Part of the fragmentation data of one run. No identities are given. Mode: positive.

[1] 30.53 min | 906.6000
> 184.072 = 7
> 266.903 = 5
> 283.189 = 5
> 498.483 = 7
> 522.506 = 11
> 524.244 = 5
> 538.505 = 6
> 552.198 = 8
> 577.409 = 5
> 587.628 = 5
> 592.567 = 6
> 605.624 = 8
> 607.643 = 6
> 608.495 = 5
> 622.473 = 6
> 623.468 = 7
> 633.620 = 9
> 645.529 = 8
> 646.611 = 38
> 664.589 = 9
> 710.627 = 7
> 721.523 = 6
> 765.730 = 5
> 786.605 = 6
> 815.608 = 13
> 819.651 = 5
> 846.668 = 8
> 847.714 = 6
> 850.684 = 6
> 860.557 = 6
> 862.665 = 5
> 870.606 = 13
> 877.620 = 10
> 886.308 = 5
> 888.660 = 100
> 889.790 = 20

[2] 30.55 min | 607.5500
> 265.230 = 3
> 266.232 = 3
> 267.243 = 2
> 268.244 = 1
> 495.289 = 12
> 551.332 = 100
> 552.124 = 4

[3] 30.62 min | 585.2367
> 203.201 = 1
> 211.148 = 17
> 241.207 = 1
> 269.218 = 4
> 270.341 = 4
> 279.262 = 2
> 297.146 = 5
> 298.331 = 8
> 299.300 = 4
> 311.316 = 1
> 325.301 = 4
> 326.279 = 1
> 339.964 = 11
> 374.193 = 2
> 408.268 = 1
> 459.196 = 1
> 473.242 = 11
> 511.461 = 1
> 514.547 = 1
> 515.340 = 1
> 525.534 = 1
> 527.476 = 1
> 528.380 = 8
> 529.322 = 100
> 530.310 = 1
> 539.466 = 2
> 548.647 = 1
> 549.521 = 2
> 566.458 = 8
> 567.577 = 31
> 568.264 = 65
> 576.118 = 1
> 576.919 = 1

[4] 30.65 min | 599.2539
> 203.127 = 3
> 225.148 = 35
> 239.292 = 1
> 269.272 = 4
> 311.253 = 1
> 313.253 = 69
> 314.301 = 1
> 339.990 = 17
> 343.274 = 2
> 367.262 = 1
> 542.405 = 2
> 543.423 = 7
> 570.633 = 1
> 580.590 = 3
> 582.117 = 100
> 582.730 = 3

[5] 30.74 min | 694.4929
> 183.993 = 20
> 185.025 = 2
> 233.172 = 1
> 298.310 = 1
> 301.273 = 1
> 309.331 = 2
> 311.199 = 1
> 319.246 = 3
> 337.272 = 8
> 509.420 = 2
> 514.477 = 7
> 516.524 = 2
> 532.427 = 4
> 551.428 = 1
> 553.511 = 2
> 560.524 = 1
> 580.348 = 2
> 581.514 = 1
> 582.402 = 3
> 607.393 = 100
> 608.265 = 2
> 610.179 = 1
> 620.347 = 2
> 621.395 = 1
> 637.461 = 2
> 638.409 = 18
> 639.247 = 1
> 648.396 = 1
> 658.444 = 2
> 659.602 = 2
> 676.442 = 16
> 677.371 = 5
> 685.442 = 1

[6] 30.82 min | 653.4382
> 145.032 = 3
> 159.073 = 3
> 169.085 = 6
> 171.064 = 4
> 173.115 = 3
> 185.096 = 3
> 199.122 = 8
> 201.140 = 3
> 213.142 = 3
> 229.069 = 5
> 239.203 = 4
> 243.108 = 3
> 251.109 = 8
> 259.070 = 10
> 267.242 = 5
> 277.099 = 5
> 279.196 = 4
> 295.268 = 3
> 313.267 = 3
> 341.296 = 17
> 342.328 = 4
> 365.303 = 6
> 367.324 = 10
> 369.283 = 10
> 383.279 = 5
> 515.384 = 31
> 517.398 = 29
> 533.421 = 74
> 541.358 = 5
> 569.323 = 5
> 596.474 = 4
> 597.376 = 45
> 625.414 = 12
> 634.840 = 9
> 635.490 = 100
> 636.489 = 4

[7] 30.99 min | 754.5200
> 184.028 = 100
> 185.013 = 27
> 186.028 = 10
> 362.674 = 1
> 391.251 = 1
> 392.268 = 3
> 393.294 = 1
> 481.375 = 1
> 495.493 = 1
> 499.388 = 2
> 509.509 = 3
> 526.322 = 1
> 571.544 = 1
> 613.598 = 12
> 695.474 = 11
> 698.495 = 3
> 718.872 = 1
> 736.498 = 11
> 737.477 = 5
> 745.289 = 1

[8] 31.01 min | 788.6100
> 184.013 = 24
> 494.331 = 3
> 504.356 = 2
> 522.354 = 14
> 603.557 = 100
> 604.192 = 5
> 608.465 = 3
> 770.638 = 19

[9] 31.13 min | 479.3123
> 95.085 = 3
> 97.101 = 1
> 109.100 = 2
> 124.999 = 2
> 149.132 = 1
> 184.073 = 3
> 211.109 = 2
> 226.251 = 8
> 227.254 = 2
> 233.151 = 2
> 256.264 = 1
> 259.168 = 2
> 267.173 = 3
> 279.157 = 1
> 349.178 = 6
> 367.107 = 47
> 367.188 = 100
> 419.258 = 1
> 422.324 = 1
> 423.169 = 36
> 423.293 = 4
> 464.285 = 1

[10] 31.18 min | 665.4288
> 146.175 = 2
> 149.064 = 2
> 184.072 = 28
> 185.075 = 6
> 198.051 = 2
> 200.812 = 2
> 217.803 = 2
> 327.076 = 2
> 331.144 = 32
> 363.838 = 2
> 367.108 = 3
> 383.137 = 7
> 387.206 = 86
> 420.242 = 2
> 423.169 = 21
> 439.202 = 14
> 441.179 = 9
> 443.268 = 32
> 459.259 = 3
> 479.232 = 59
> 495.256 = 4
> 497.241 = 36
> 535.294 = 63
> 553.312 = 5
> 591.357 = 74
> 647.419 = 100
> 649.325 = 2
> 665.423 = 5

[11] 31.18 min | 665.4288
> 443.327 = 4
> 499.427 = 3
> 553.322 = 4
> 591.379 = 11
> 609.374 = 49
> 647.441 = 100
> 648.149 = 5

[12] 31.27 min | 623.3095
> 184.049 = 1
> 249.213 = 2
> 267.212 = 33
> 321.980 = 16
> 339.262 = 1
> 356.983 = 3
> 511.280 = 11
> 566.674 = 3
> 567.329 = 100
> 567.958 = 6
> 604.767 = 2
> 606.226 = 58

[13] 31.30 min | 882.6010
> 184.038 = 7
> 282.995 = 28
> 286.963 = 13
> 537.529 = 5
> 556.577 = 7
> 558.511 = 6
> 581.120 = 5
> 592.459 = 5
> 599.590 = 5
> 600.650 = 14
> 601.497 = 8
> 605.705 = 5
> 607.577 = 6
> 621.520 = 25
> 622.503 = 100
> 623.561 = 24
> 627.568 = 9
> 637.577 = 5
> 640.614 = 8
> 683.609 = 16
> 697.409 = 10
> 723.595 = 6
> 741.580 = 10
> 794.574 = 8
> 795.583 = 25
> 808.674 = 5
> 822.707 = 13
> 823.593 = 9
> 836.730 = 5
> 846.514 = 8
> 847.598 = 6
> 852.984 = 5
> 854.663 = 6
> 864.151 = 22
> 864.761 = 73
> 865.506 = 20

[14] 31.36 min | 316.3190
> 106.073 = 8
> 160.164 = 1
> 161.130 = 1
> 173.222 = 1
> 187.101 = 1
> 188.156 = 1
> 190.210 = 1
> 203.063 = 1
> 204.091 = 1
> 241.295 = 1
> 245.278 = 1
> 254.258 = 1
> 255.221 = 2
> 256.259 = 1
> 259.228 = 1
> 260.099 = 2
> 270.246 = 8
> 274.127 = 1
> 285.722 = 1
> 288.329 = 1
> 296.365 = 1
> 297.285 = 8
> 298.277 = 13
> 299.191 = 2
> 316.323 = 100

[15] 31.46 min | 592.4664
> 137.161 = 2
> 163.168 = 2
> 184.058 = 18
> 199.130 = 2
> 249.153 = 2
> 251.198 = 3
> 253.257 = 4
> 254.286 = 2
> 265.243 = 12
> 266.312 = 4
> 267.290 = 3
> 288.277 = 2
> 298.319 = 19
> 321.321 = 5
> 322.240 = 2
> 332.378 = 4
> 364.298 = 2
> 373.437 = 2
> 391.382 = 6
> 424.192 = 2
> 445.274 = 2
> 476.380 = 2
> 479.196 = 2
> 480.354 = 5
> 515.468 = 14
> 518.605 = 3
> 533.428 = 19
> 535.433 = 6
> 536.385 = 40
> 546.323 = 2
> 556.683 = 3
> 557.470 = 2
> 562.598 = 2
> 574.504 = 68
> 575.398 = 10
> 592.461 = 100

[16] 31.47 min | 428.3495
> 123.104 = 2
> 141.076 = 2
> 184.098 = 1
> 185.160 = 2
> 191.188 = 2
> 219.172 = 2
> 233.212 = 1
> 234.154 = 1
> 243.072 = 14
> 270.295 = 7
> 287.201 = 2
> 288.234 = 26
> 298.994 = 94
> 299.791 = 2
> 303.305 = 1
> 304.344 = 2
> 309.280 = 8
> 311.277 = 11
> 316.296 = 5
> 318.847 = 7
> 341.014 = 9
> 353.001 = 2
> 354.272 = 29
> 355.178 = 100
> 369.314 = 2
> 371.399 = 1
> 372.264 = 7
> 382.386 = 2
> 386.315 = 2
> 392.348 = 2
> 393.356 = 1
> 400.367 = 3
> 409.434 = 8
> 410.407 = 32
> 411.283 = 21
> 428.354 = 10

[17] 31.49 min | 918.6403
> 399.192 = 11
> 455.250 = 9
> 511.323 = 24
> 563.244 = 1
> 565.225 = 100
> 567.375 = 5
> 619.811 = 2
> 621.240 = 100
> 622.397 = 3
> 623.443 = 5
> 676.107 = 3
> 677.279 = 68
> 678.037 = 2
> 732.769 = 3
> 733.430 = 13
> 900.695 = 3
> 901.671 = 1

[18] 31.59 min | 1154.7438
> 527.353 = 1
> 563.261 = 2
> 579.244 = 9
> 581.518 = 1
> 619.353 = 3
> 635.298 = 8
> 637.324 = 1
> 675.380 = 4
> 691.347 = 12
> 693.429 = 2
> 727.397 = 2
> 731.462 = 5
> 745.258 = 97
> 746.421 = 1
> 747.509 = 13
> 787.617 = 1
> 799.832 = 2
> 801.295 = 100
> 802.002 = 4
> 803.386 = 9
> 839.436 = 2
> 857.303 = 76
> 857.974 = 5
> 859.474 = 7
> 895.562 = 6
> 912.241 = 3
> 913.428 = 36
> 951.560 = 11
> 969.384 = 12
> 1007.641 = 4
> 1025.387 = 2
> 1063.751 = 3
> 1119.695 = 2
> 1136.933 = 1

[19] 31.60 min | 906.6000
> 184.030 = 12
> 283.090 = 4
> 283.957 = 7
> 369.216 = 5
> 484.356 = 4
> 496.601 = 4
> 508.416 = 4
> 537.252 = 5
> 605.711 = 5
> 606.696 = 6
> 607.553 = 4
> 621.634 = 6
> 623.440 = 5
> 624.537 = 12
> 633.667 = 4
> 645.572 = 8
> 646.552 = 44
> 681.518 = 4
> 707.703 = 7
> 721.780 = 8
> 734.496 = 6
> 786.233 = 4
> 790.662 = 6
> 804.704 = 6
> 821.713 = 5
> 834.621 = 6
> 846.696 = 4
> 847.640 = 9
> 850.453 = 5
> 870.551 = 9
> 872.732 = 9
> 875.833 = 4
> 877.754 = 10
> 888.658 = 100
> 889.623 = 30
> 906.593 = 66

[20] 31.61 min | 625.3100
> 157.078 = 1
> 201.102 = 1
> 203.236 = 2
> 265.286 = 1
> 267.216 = 8
> 268.295 = 4
> 269.226 = 6
> 313.335 = 1
> 322.095 = 2
> 323.069 = 1
> 324.015 = 4
> 337.260 = 1
> 339.271 = 47
> 340.145 = 2
> 341.289 = 17
> 343.378 = 1
> 369.324 = 1
> 512.386 = 6
> 513.293 = 9
> 533.402 = 2
> 551.273 = 1
> 567.337 = 4
> 568.363 = 41
> 569.343 = 100
> 569.959 = 5
> 578.630 = 2
> 579.601 = 1
> 591.507 = 1
> 606.640 = 4
> 607.653 = 12
> 608.410 = 20

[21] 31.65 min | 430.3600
> 98.984 = 20
> 107.049 = 3
> 134.069 = 2
> 149.045 = 3
> 160.863 = 2
> 165.090 = 4
> 171.138 = 5
> 208.952 = 5
> 210.947 = 3
> 214.097 = 2
> 223.219 = 2
> 246.075 = 2
> 305.301 = 2
> 311.293 = 100
> 316.306 = 2
> 327.265 = 3
> 328.270 = 7
> 342.020 = 4
> 359.027 = 3
> 360.026 = 7
> 413.074 = 3
> 420.249 = 2

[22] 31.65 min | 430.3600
> 165.018 = 4
> 171.078 = 2
> 177.074 = 2
> 243.055 = 2
> 244.051 = 8
> 245.107 = 5
> 259.258 = 3
> 260.143 = 4
> 271.314 = 2
> 272.238 = 2
> 288.316 = 2
> 289.292 = 4
> 300.199 = 32
> 301.120 = 41
> 311.273 = 100
> 312.325 = 2
> 318.906 = 6
> 319.908 = 2
> 320.903 = 13
> 327.256 = 4
> 328.213 = 14
> 341.063 = 5
> 341.997 = 17
> 342.982 = 6
> 355.049 = 8
> 356.155 = 39
> 357.135 = 71
> 366.428 = 2
> 373.334 = 2
> 374.315 = 9
> 375.262 = 2
> 385.343 = 3
> 394.415 = 2
> 411.497 = 5
> 412.347 = 32
> 413.223 = 32

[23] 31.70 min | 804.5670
> 184.037 = 9
> 605.593 = 100
> 606.256 = 4
> 619.595 = 19
> 770.671 = 2
> 785.933 = 1
> 786.672 = 12

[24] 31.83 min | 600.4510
> 203.199 = 4
> 204.224 = 4
> 257.192 = 2
> 263.277 = 3
> 264.254 = 2
> 269.221 = 6
> 270.244 = 9
> 271.311 = 2
> 298.261 = 3
> 313.243 = 100
> 314.244 = 87
> 319.302 = 2
> 343.295 = 3
> 344.288 = 3
> 362.399 = 2
> 368.309 = 2
> 383.408 = 3
> 387.197 = 3
> 420.201 = 2
> 469.432 = 3
> 476.346 = 4
> 488.347 = 2
> 516.388 = 5
> 527.324 = 2
> 540.295 = 2
> 543.334 = 5
> 544.342 = 41
> 554.509 = 5
> 565.448 = 3
> 570.443 = 2
> 572.514 = 2
> 581.845 = 6
> 582.498 = 26
> 583.452 = 26
> 584.506 = 2
> 591.871 = 2

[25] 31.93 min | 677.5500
> 184.072 = 100
> 185.076 = 27
> 186.077 = 13

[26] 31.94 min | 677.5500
> 184.019 = 100
> 185.002 = 36
> 186.017 = 13
> 565.455 = 1
> 621.395 = 12
> 659.565 = 19
> 660.456 = 4

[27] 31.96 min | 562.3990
> 249.161 = 4
> 270.238 = 18
> 279.165 = 11
> 280.263 = 15
> 282.249 = 4
> 288.306 = 5
> 298.305 = 8
> 300.324 = 4
> 305.252 = 3
> 306.328 = 4
> 308.263 = 4
> 330.376 = 4
> 341.381 = 4
> 353.364 = 3
> 362.271 = 3
> 390.235 = 5
> 419.221 = 3
> 421.374 = 5
> 448.128 = 3
> 457.185 = 6
> 461.345 = 5
> 475.276 = 4
> 501.567 = 3
> 502.825 = 4
> 505.337 = 7
> 506.354 = 44
> 507.365 = 5
> 516.491 = 9
> 519.434 = 4
> 526.460 = 14
> 534.411 = 6
> 544.497 = 100
> 545.378 = 15
> 546.219 = 4
> 553.835 = 4
> 554.516 = 3

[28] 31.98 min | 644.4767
> 132.070 = 18
> 184.065 = 10
> 267.262 = 6
> 285.224 = 9
> 287.298 = 9
> 303.262 = 6
> 304.363 = 6
> 307.256 = 7
> 339.323 = 6
> 341.350 = 28
> 342.288 = 11
> 359.225 = 21
> 360.373 = 6
> 361.321 = 7
> 371.204 = 6
> 397.291 = 8
> 476.425 = 5
> 481.475 = 6
> 483.412 = 6
> 503.453 = 8
> 557.296 = 18
> 570.564 = 8
> 582.558 = 6
> 585.537 = 9
> 586.419 = 5
> 587.408 = 7
> 588.365 = 34
> 589.431 = 23
> 598.647 = 9
> 608.748 = 12
> 609.495 = 27
> 614.659 = 9
> 625.491 = 13
> 626.481 = 100
> 627.454 = 93
> 635.691 = 13

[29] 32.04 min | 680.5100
> 184.038 = 100
> 185.035 = 29
> 186.008 = 12
> 500.507 = 2
> 568.353 = 1
> 623.447 = 1
> 624.425 = 7
> 662.534 = 2

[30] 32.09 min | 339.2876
> 81.083 = 5
> 83.112 = 4
> 95.077 = 6
> 97.086 = 5
> 109.080 = 5
> 111.083 = 4
> 121.053 = 5
> 123.060 = 4
> 125.068 = 3
> 135.076 = 8
> 137.089 = 3
> 139.045 = 2
> 149.083 = 6
> 151.117 = 3
> 153.089 = 2
> 163.098 = 5
> 165.140 = 3
> 170.103 = 3
> 177.124 = 4
> 181.103 = 2
> 184.099 = 3
> 191.125 = 3
> 198.147 = 4
> 212.228 = 4
> 226.180 = 4
> 240.193 = 5
> 247.202 = 14
> 254.203 = 5
> 265.227 = 27
> 268.199 = 4
> 282.220 = 5
> 283.156 = 17
> 303.285 = 49
> 304.278 = 21
> 321.273 = 100
> 322.282 = 41

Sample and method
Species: Homo sapiens
Acquired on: LTQ Orbitrap Velos
Preparation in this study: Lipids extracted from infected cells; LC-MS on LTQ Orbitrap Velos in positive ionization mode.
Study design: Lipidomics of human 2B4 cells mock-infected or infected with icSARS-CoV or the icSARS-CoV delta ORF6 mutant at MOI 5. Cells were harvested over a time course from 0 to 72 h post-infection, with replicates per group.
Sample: treatment: mock infection; time: 72 h post-infection; strain: 2B4; dose: MOI 5; material: cells; method: lipidomics, positive ionization, LTQ Orbitrap Velos
Project: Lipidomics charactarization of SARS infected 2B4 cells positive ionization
